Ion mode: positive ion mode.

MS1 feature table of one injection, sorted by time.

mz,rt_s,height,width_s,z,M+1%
155.002,505,3.9e1,5,-,-
110.020,506,2.7e1,8,-,-
186.959,507,3.8e1,6,-,-
241.891,508,1.8e1,7,-,-
497.327,509,1.8e1,5,-,-
201.012,509,2.2e1,11,-,-
182.987,510,2.3e1,5,-,-
111.518,511,1.5e1,5,-,-
128.956,512,5.2e1,35,-,-
186.963,512,4.3e1,7,-,-
185.992,512,1.9e1,9,-,-
115.961,513,2.4e1,4,-,-
143.964,513,1.5e1,5,-,-
171.991,514,1.2e1,5,-,-
100.014,514,9.1e0,5,-,-
143.959,516,1.9e1,7,-,-
155.003,516,3.0e1,5,-,-
184.995,517,1.5e1,3,-,-
418.232,517,1.1e1,4,-,-
145.932,517,1.3e1,3,-,-
100.510,518,2.5e1,32,-,-
111.984,518,2.8e1,8,-,-
141.000,518,1.0e1,4,-,-
154.998,519,3.6e1,10,-,-
145.938,519,1.4e1,2,-,-
112.962,519,1.4e1,7,-,-
102.097,520,1.7e1,8,-,-
467.278,520,1.0e1,4,-,-
265.108,521,2.8e1,5,-,-
143.963,521,2.3e1,4,-,-
182.983,521,2.5e1,8,-,-
165.993,522,1.2e1,2,-,-
158.003,522,1.6e1,4,-,-
130.010,522,1.3e1,5,-,-
114.972,522,1.3e1,9,-,-
130.969,523,4.8e1,11,-,-
186.961,524,3.5e1,15,-,-
201.014,525,2.1e1,4,-,-
155.003,525,3.2e1,12,-,-
115.969,526,1.9e1,12,-,-
185.990,526,1.9e1,6,-,-
110.020,527,3.5e1,19,-,-
112.958,527,1.0e1,8,-,-
145.934,527,1.4e1,7,-,-
143.964,528,1.5e1,4,-,-
241.891,529,2.2e1,3,-,-
117.963,529,9.3e0,7,-,-
128.956,529,3.8e1,4,-,-
172.001,529,1.2e1,6,-,-
230.253,529,9.1e0,3,-,-
111.984,530,2.0e1,4,-,-
102.092,530,1.7e1,14,-,-
139.990,532,2.7e1,4,-,-
112.965,533,1.4e1,5,-,-
117.939,533,9.1e0,3,-,-
182.987,534,2.4e1,4,-,-
130.971,534,3.8e1,23,-,-
142.969,534,1.2e1,6,-,-
156.966,534,1.1e1,4,-,-
144.988,534,1.0e1,5,-,-
185.991,535,1.1e1,5,-,-
169.986,536,1.3e1,4,-,-
112.958,537,1.5e1,7,-,-
186.965,538,3.7e1,6,-,-
169.979,539,1.2e1,7,-,-
141.003,539,1.1e1,6,-,-
158.010,539,1.6e1,2,-,-
303.885,540,1.0e1,9,-,-
139.989,540,2.1e1,7,-,-
186.960,541,3.8e1,8,-,-
115.968,541,2.2e1,12,-,-
111.989,542,2.7e1,3,-,-
201.011,542,1.9e1,9,-,-
110.023,543,1.8e1,4,-,-
185.991,544,1.6e1,4,-,-
154.999,545,2.5e1,4,-,-
147.069,546,3.1e1,6,-,-
724.219,546,2.8e1,2,-,-
321.047,546,2.6e1,4,-,-
102.094,546,1.9e1,16,-,-
221.053,546,1.9e1,5,-,-
410.169,547,5.3e1,6,-,-
425.145,547,4.1e1,7,-,-
294.085,547,1.3e1,4,-,-
112.961,547,1.3e1,8,-,-
193.085,547,9.1e0,4,-,-
488.277,547,5.4e1,6,-,-
366.043,547,4.1e1,5,-,-
127.043,548,2.0e1,6,-,-
320.047,548,1.1e1,5,-,-
288.298,548,4.3e1,4,-,-
263.096,548,2.1e1,2,-,-
102.091,548,2.1e1,3,-,-
201.010,550,2.9e1,2,-,-
391.294,550,1.8e1,4,-,-
182.983,551,2.4e1,5,-,-
159.972,551,1.4e1,6,-,-
201.011,553,2.9e1,4,-,-
241.888,553,1.6e1,7,-,-
115.970,554,2.1e1,16,-,-
128.952,555,4.6e1,9,-,-
111.523,555,1.4e1,7,-,-
111.981,555,1.6e1,6,-,-
112.018,556,5.6e1,46,-,-
112.517,556,1.4e1,8,-,-
186.963,557,4.3e1,14,-,-
241.893,559,2.2e1,10,-,-
158.008,559,1.9e1,5,-,-
140.999,559,1.1e1,10,-,-
114.974,560,1.0e1,3,-,-
155.000,560,3.8e1,13,-,-
139.990,560,2.2e1,6,-,-
182.994,561,2.4e1,5,-,-
275.209,561,1.5e1,6,-,-
171.996,562,1.1e1,7,-,-
258.902,563,1.2e1,6,-,-
201.010,563,1.9e1,3,-,-
117.966,563,1.3e1,3,-,-
112.961,564,1.1e1,4,-,-
149.958,564,1.0e1,4,-,-
186.967,564,4.7e1,8,-,-
288.303,564,1.6e1,4,-,-
100.511,565,2.8e1,24,-,-
158.005,566,2.3e1,11,-,-
113.015,567,1.4e1,10,-,-
145.930,567,1.0e1,5,-,-
169.978,567,1.1e1,3,-,-
155.001,568,2.9e1,4,-,-
100.014,568,1.0e1,3,-,-
182.987,569,2.3e1,8,-,-
113.021,569,1.1e1,3,-,-
304.291,570,2.1e1,5,-,-
159.976,570,1.0e1,2,-,-
139.990,571,2.5e1,8,-,-
169.983,571,1.4e1,3,-,-
111.984,571,2.0e1,20,-,-
101.508,572,9.1e0,4,-,-
155.003,573,2.7e1,3,-,-
114.970,573,1.3e1,2,-,-
201.008,573,2.6e1,5,-,-
112.962,574,1.6e1,7,-,-
158.012,575,1.7e1,4,-,-
185.985,576,1.3e1,7,-,-
143.963,577,2.9e1,4,-,-
102.095,577,1.5e1,5,-,-
128.955,577,4.5e1,56,-,-
137.982,577,1.4e1,5,-,-
110.020,578,4.1e1,40,-,-
140.961,578,9.1e0,7,-,-
158.005,578,1.6e1,3,-,-
140.995,578,1.2e1,4,-,-
186.963,579,3.9e1,12,-,-
111.988,579,2.1e1,7,-,-
159.971,579,1.6e1,5,-,-
194.123,580,1.2e1,4,-,-
115.969,580,2.4e1,12,-,-
139.990,582,2.4e1,7,-,-
111.984,582,1.6e1,11,-,-
293.220,583,2.4e1,3,-,-
100.509,583,3.2e1,10,-,-
201.011,583,2.1e1,11,-,-
159.975,585,1.2e1,4,-,-
145.936,586,1.2e1,3,-,-
112.516,587,1.1e1,4,-,-
139.993,587,3.0e1,4,-,-
143.964,588,2.0e1,7,-,-
111.521,589,2.1e1,43,-,-
112.521,589,1.6e1,8,-,-
130.970,590,4.6e1,43,-,-
155.003,590,2.7e1,7,-,-
102.091,590,1.3e1,8,-,-
186.961,591,3.5e1,9,-,-
182.989,592,2.9e1,12,-,-
184.086,592,2.6e1,3,-,-
139.990,592,2.5e1,8,-,-
143.960,594,1.9e1,7,-,-
184.090,594,1.4e1,3,-,-
185.988,595,1.2e1,7,-,-
158.006,595,2.0e1,5,-,-
115.967,597,2.1e1,21,-,-
112.517,597,1.1e1,13,-,-
182.985,598,3.0e1,4,-,-
139.985,598,2.2e1,3,-,-
101.074,599,1.1e1,5,-,-
201.014,600,2.0e1,9,-,-
100.013,600,1.0e1,5,-,-
110.021,601,4.2e1,22,-,-
258.881,601,9.7e0,4,-,-
318.310,603,1.9e1,5,-,-
117.967,603,1.5e1,4,-,-
113.016,604,1.0e1,5,-,-
446.267,604,4.5e1,5,-,-
186.959,605,3.5e1,4,-,-
461.282,605,2.0e1,4,-,-
318.307,605,2.4e1,6,-,-
130.971,606,4.6e1,42,-,-
102.093,606,1.5e1,17,-,-
111.987,606,1.1e1,4,-,-
446.260,607,4.3e1,3,1,36
201.013,607,2.2e1,5,-,-
